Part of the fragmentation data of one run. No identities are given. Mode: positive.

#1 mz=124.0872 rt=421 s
116.9689 4
124.0872 100

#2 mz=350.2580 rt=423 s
77.0092 6
85.1001 5
91.0560 8
93.0729 5
97.1007 7
99.1175 5
109.1027 6
111.1156 6
112.9933 6
123.1131 6
151.0211 8
165.1056 7
172.0817 6
173.1250 6
184.0664 7
208.1970 6
223.0453 14
231.1373 5
313.2136 6
313.2705 9
314.2755 5
317.1253 5
322.2350 5
331.2169 12
332.2144 4
337.7309 6
347.3434 4
350.2592 100

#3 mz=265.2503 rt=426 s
81.0724 7
85.0673 5
95.0877 11
97.1024 9
105.0374 10
111.0838 6
115.0919 6
121.1012 5
123.1169 7
128.9532 5
135.0934 5
143.0856 5
149.1363 9
150.9855 5
166.1665 7
174.0956 5
188.0020 8
191.1821 5
208.0889 5
247.2372 5
248.2487 9
249.2438 5
265.2505 100

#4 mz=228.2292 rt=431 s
93.0746 5
99.1011 6
111.1117 5
146.0069 8
164.9848 5
167.0608 17
167.9820 6
228.2291 100

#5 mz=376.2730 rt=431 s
81.0659 6
83.0872 6
111.1149 4
112.0313 5
121.1021 9
148.9947 6
152.1394 4
156.9891 6
198.1248 7
226.9513 6
244.1606 6
248.2482 5
265.2540 10
321.1903 6
334.1768 7
335.1616 18
337.2025 4
339.2132 20
339.2858 15
340.2340 7
340.3043 9
343.2080 5
353.1826 4
358.1762 4
358.2360 5
358.2996 10
364.2887 6
376.2732 100

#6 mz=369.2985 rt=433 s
86.0979 8
123.1157 6
183.1072 12
201.0208 5
213.1131 7
215.1793 6
243.1905 6
282.1422 6
311.2319 8
311.9027 9
324.3303 5
330.2916 6
333.9545 6
339.2107 6
340.8843 7
353.9495 7
366.6824 9
369.2969 100

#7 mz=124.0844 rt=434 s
94.0293 5
124.0871 100

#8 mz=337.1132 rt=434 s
100.0749 46
131.0070 36
142.0236 40
159.1119 38
161.0057 38
173.0042 42
174.9852 42
182.9249 34
184.0651 44
189.0064 46
213.0542 48
214.0860 58
241.0242 44
248.2416 42
264.2606 48
269.0940 64
275.1223 76
277.8652 34
279.1912 56
292.2601 100
320.2094 36

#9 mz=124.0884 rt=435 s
81.0604 6
83.9399 5
116.9758 5
124.0868 100

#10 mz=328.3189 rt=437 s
85.1010 8
115.0731 10
152.0274 9
167.1777 9
184.9774 7
187.0215 12
205.0108 13
219.1693 7
244.8383 6
251.1075 8
253.1411 7
266.2216 9
267.2652 11
277.1694 6
279.9438 7
307.1591 9
309.1369 9
310.3102 8
311.2899 21
328.3140 100

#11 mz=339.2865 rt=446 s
83.0871 6
90.9766 4
115.0659 6
135.1201 11
155.0575 6
184.0750 4
195.0614 5
206.1991 4
209.1875 6
213.1723 6
225.1114 4
237.1104 5
239.8291 6
242.2183 7
247.1441 6
255.1934 5
276.8684 4
303.2977 9
304.3152 5
318.2138 4
331.2048 5
334.8183 4
336.8931 4
337.0576 6
337.1010 62
337.2619 13
339.2847 100

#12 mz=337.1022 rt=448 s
123.0910 3
135.0819 5
139.1218 5
177.0865 4
177.1625 2
219.1076 3
235.0914 2
268.8684 4
269.1350 2
294.2300 3
303.2316 6
303.3078 4
308.0710 2
312.2437 5
313.2019 7
317.2956 2
318.1561 3
331.2156 12
332.2215 7
335.2112 5
335.3071 5
337.1031 100

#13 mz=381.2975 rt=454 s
118.0670 8
132.9937 7
141.9854 8
153.0171 10
157.0173 16
167.0099 7
184.0753 12
191.0299 9
192.9891 8
203.0249 19
205.0105 8
209.0706 7
217.0356 11
236.2334 8
243.0281 9
273.1057 8
337.1690 11
339.1791 16
339.2217 8
340.2147 8
357.1895 34
359.1579 10
359.1905 11
360.1785 7
361.3128 10
379.2387 10
379.3292 49
381.2961 100

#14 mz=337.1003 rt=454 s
80.9520 3
82.9454 4
97.1018 3
166.1669 4
184.1293 5
184.8904 4
209.0853 5
219.0419 4
227.0502 6
266.8620 4
310.8963 3
319.2765 5
320.2529 5
331.3111 4
335.1609 4
335.2232 4
335.3057 10
337.1025 100

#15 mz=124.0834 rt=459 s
96.9354 4
115.9638 8
116.9735 3
124.0870 100

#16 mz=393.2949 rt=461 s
90.9753 5
122.9337 7
136.9326 7
145.0161 8
150.1251 5
184.0701 14
185.0774 5
191.1349 6
209.1458 5
212.0676 5
235.9004 8
260.1307 5
264.2664 6
273.2522 6
288.8401 4
305.1993 5
305.2432 5
322.2111 6
348.8509 5
353.2913 6
354.2796 6
360.2504 8
367.1931 6
389.4521 4
391.2469 7
391.2890 7
391.3191 21
393.2989 100

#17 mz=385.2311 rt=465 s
119.0898 50
162.0459 63
184.0717 53
247.2345 50
251.0390 74
272.0601 47
293.2786 89
303.2815 42
314.2519 42
315.2234 100
324.3221 42
338.3482 45
367.9265 45
368.3986 74

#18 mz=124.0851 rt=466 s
83.0618 10
84.9627 6
115.9671 4
116.9714 4
124.0877 100

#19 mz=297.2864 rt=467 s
83.0886 3
97.1022 5
125.0596 3
129.0619 4
154.9416 3
194.9267 3
256.2621 100
257.2670 12
264.9299 3
279.1608 4
280.2429 3
295.1173 3

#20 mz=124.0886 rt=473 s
83.0623 3
115.9626 6
124.0858 100

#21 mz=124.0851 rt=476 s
103.9528 2
124.0861 100

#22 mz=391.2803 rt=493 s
80.9487 10
109.1021 10
117.1278 11
149.0233 100
155.0168 9
161.1300 8
167.0312 7
168.0355 6
169.0324 7
172.9735 5
184.8820 5
233.0788 7
246.1944 7
250.0276 11
258.1110 7
293.0826 7
304.1913 6
346.7960 7
373.2153 10

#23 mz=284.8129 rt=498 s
79.0573 51
97.1027 53
115.9578 51
123.1071 44
133.9721 37
160.0823 58
175.1201 93
181.0508 51
194.1020 51
212.8772 44
238.8831 51
247.2373 42
256.8911 56
261.8909 88
262.8886 70
265.2553 51
266.2878 100
267.9132 47
279.9078 70
280.9036 56
283.1409 51

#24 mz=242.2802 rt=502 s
85.1015 8
159.0952 4
184.8846 12
185.0847 7
207.0211 5
219.9907 5
224.0774 6
226.1805 9
238.9175 5
242.2798 100

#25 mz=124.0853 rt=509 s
83.0633 3
84.0470 2
115.9499 2
115.9640 3
122.0074 2
124.0868 100

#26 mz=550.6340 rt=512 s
90.9783 5
95.0876 3
122.9787 3
140.0663 4
154.0601 3
164.1413 3
178.1186 3
226.9236 3
240.9746 3
247.0903 3
276.0372 3
297.2708 3
298.3451 16
299.3505 6
313.2902 3
316.8333 3
324.8047 3
402.7490 4
416.7986 5
468.7826 4
469.3419 3
472.2923 3
506.9877 4
517.7898 4
530.7312 4
532.8998 4
547.3312 3
550.6307 100

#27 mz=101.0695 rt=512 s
82.9286 7
84.0444 8
84.0870 13
98.0033 18
101.0712 100

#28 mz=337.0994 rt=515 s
121.1019 6
124.0900 6
132.9893 7
205.1222 10
213.0774 14
222.8843 7
242.8445 7
256.0743 5
286.7859 8
290.9946 8
296.1506 6
335.2542 7
337.1039 100

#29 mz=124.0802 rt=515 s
83.0620 100

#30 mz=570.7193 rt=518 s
104.1059 9
119.1002 13
121.0935 9
209.9055 7
213.9822 8
255.1468 8
270.2519 9
271.1472 7
278.8785 8
279.2296 7
284.8031 7
285.0376 7
300.2996 14
301.2948 7
333.8195 13
348.7384 7
348.7907 9
354.9473 7
359.2240 11
404.8608 7
444.3823 23
507.1599 7
532.3605 9
553.2729 7
568.3621 8
568.5219 9
568.5738 21
570.7170 100

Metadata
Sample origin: Homo sapiens
Mass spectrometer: impact
Study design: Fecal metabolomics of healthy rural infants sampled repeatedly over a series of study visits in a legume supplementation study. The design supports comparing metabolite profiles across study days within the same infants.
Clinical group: healthy
Material: feces
Method: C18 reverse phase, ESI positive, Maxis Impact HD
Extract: ethanol-water (9:1)
Time: day 24
Title: Malawi Legume Study
Tags: Stool, metabolomics
